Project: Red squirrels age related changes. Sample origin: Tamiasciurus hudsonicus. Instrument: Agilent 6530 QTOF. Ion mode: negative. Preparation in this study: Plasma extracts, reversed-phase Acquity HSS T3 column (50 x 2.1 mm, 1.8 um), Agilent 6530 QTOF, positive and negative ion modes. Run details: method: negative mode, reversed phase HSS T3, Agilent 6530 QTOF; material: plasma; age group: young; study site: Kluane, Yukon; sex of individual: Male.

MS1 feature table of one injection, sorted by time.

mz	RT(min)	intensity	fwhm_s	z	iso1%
204.923	0.71	3.2e3	3	-	-
288.120	0.71	2.9e3	5	-	-
57.036	0.71	2.8e3	3	-	-
62.992	0.71	2.5e3	5	-	-
398.832	0.71	2.5e3	3	-	-
516.748	0.71	1.5e3	3	-	-
110.971	0.72	2.8e3	3	-	-
176.996	0.72	1.8e3	3	-	-
174.040	0.73	7.3e3	4	-	-
388.101	0.73	3.1e3	6	-	-
328.919	0.74	7.0e3	4	-	-
111.010	0.74	6.0e3	4	-	-
272.957	0.74	5.9e3	4	-	-
427.010	0.74	5.8e3	2	-	-
359.024	0.74	5.2e3	3	-	-
330.917	0.74	4.8e3	3	-	-
308.931	0.74	3.8e3	4	-	-
388.875	0.74	3.0e3	4	-	-
982.991	0.74	2.6e3	9	-	-
193.816	0.74	2.4e3	9	-	-
232.986	0.74	2.1e3	3	-	-
301.022	0.74	2.1e3	4	-	-
213.000	0.74	1.8e3	6	-	-
506.947	0.74	1.6e3	2	-	-
279.909	0.74	1.4e3	3	-	-
310.969	0.75	9.5e3	4	-	-
405.031	0.75	8.2e3	2	-	-
332.951	0.75	6.4e3	4	-	-
448.992	0.75	3.7e3	2	-	-
386.879	0.75	3.2e3	4	-	-
354.933	0.75	2.5e3	3	-	-
347.027	0.75	1.8e3	3	-	-
159.032	0.75	1.5e3	6	-	-
288.985	0.76	2.8e3	5	-	-
214.874	0.76	2.5e3	5	-	-
294.815	0.76	2.2e3	7	-	-
412.892	0.76	1.7e3	3	-	-
352.776	0.76	1.6e3	4	-	-
350.779	0.76	1.5e3	6	-	-
369.004	0.76	1.4e3	4	-	-
234.859	0.76	4.0e3	8	-	-
156.916	0.76	3.4e3	9	-	-
292.819	0.76	2.4e3	7	-	-
289.062	0.76	1.4e3	8	-	-
134.868	0.76	1.4e3	2	-	-
260.023	0.77	3.1e3	6	-	-
176.900	0.77	2.7e3	6	-	-
154.918	0.78	9.1e3	9	-	-
151.007	0.78	6.1e3	5	-	-
186.983	0.78	1.4e3	5	-	-
190.972	0.79	4.5e3	4	-	-
236.857	0.79	3.2e3	8	-	-
155.000	0.79	2.4e3	5	-	-
206.003	0.79	1.8e3	5	-	-
318.839	0.79	1.7e3	7	-	-
102.957	0.79	1.7e3	3	-	-
266.980	0.79	1.5e3	2	-	-
164.948	0.80	6.1e3	5	-	-
212.953	0.80	2.2e3	5	-	-
205.841	0.80	1.7e3	4	-	-
274.868	0.80	1.6e3	9	-	-
207.836	0.80	1.5e3	4	-	-
148.043	0.81	5.5e3	5	-	-
260.882	0.81	1.9e3	3	-	-
238.892	0.81	1.6e3	6	-	-
133.118	0.81	1.5e3	9	-	-
252.963	0.81	3.9e3	6	-	-
274.944	0.81	2.5e3	6	-	-
256.980	0.82	2.5e3	2	-	-
166.017	0.82	2.2e3	5	-	-
213.888	0.83	6.4e3	3	-	-
215.886	0.83	4.4e3	3	-	-
266.933	0.83	3.9e3	5	-	-
204.947	0.83	3.2e3	3	-	-
316.956	0.83	2.3e3	5	-	-
125.873	0.83	1.3e3	8	-	-
318.960	0.84	2.1e3	4	-	-
263.978	0.84	1.6e3	8	-	-
258.997	0.85	8.4e3	5	-	-
260.994	0.85	3.5e3	4	-	-
342.970	0.85	2.6e3	2	-	-
371.009	0.86	2.5e3	5	-	-
273.072	0.86	2.2e3	4	-	-
381.038	0.86	2.0e3	5	-	-
305.004	0.86	2.0e3	5	-	-
247.044	0.86	1.3e3	5	-	-
146.045	0.86	7.9e3	4	-	-
193.071	0.86	6.9e3	9	-	-
320.988	0.86	5.9e3	8	-	-
425.067	0.86	2.2e3	3	-	-
326.986	0.86	1.5e3	6	-	-
181.060	0.86	1.5e3	5	-	-
204.083	0.86	1.4e3	9	-	-
180.060	0.87	5.5e3	4	-	-
444.997	0.87	4.3e3	5	-	-
118.996	0.88	4.5e3	3	-	-
113.022	0.90	3.6e3	8	-	-
352.062	0.90	3.5e3	5	-	-
305.943	0.90	3.4e3	4	-	-
298.009	0.90	2.4e3	4	-	-
